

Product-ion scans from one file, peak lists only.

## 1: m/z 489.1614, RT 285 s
dominant at m/z 163.0392.
intermediate at m/z 89.0225 135.0438 159.0444 164.0377 177.0543 179.0556 187.0331 205.0493.
minor at m/z 59.0085 71.0106 119.0372 136.0464 327.1078 489.1592.
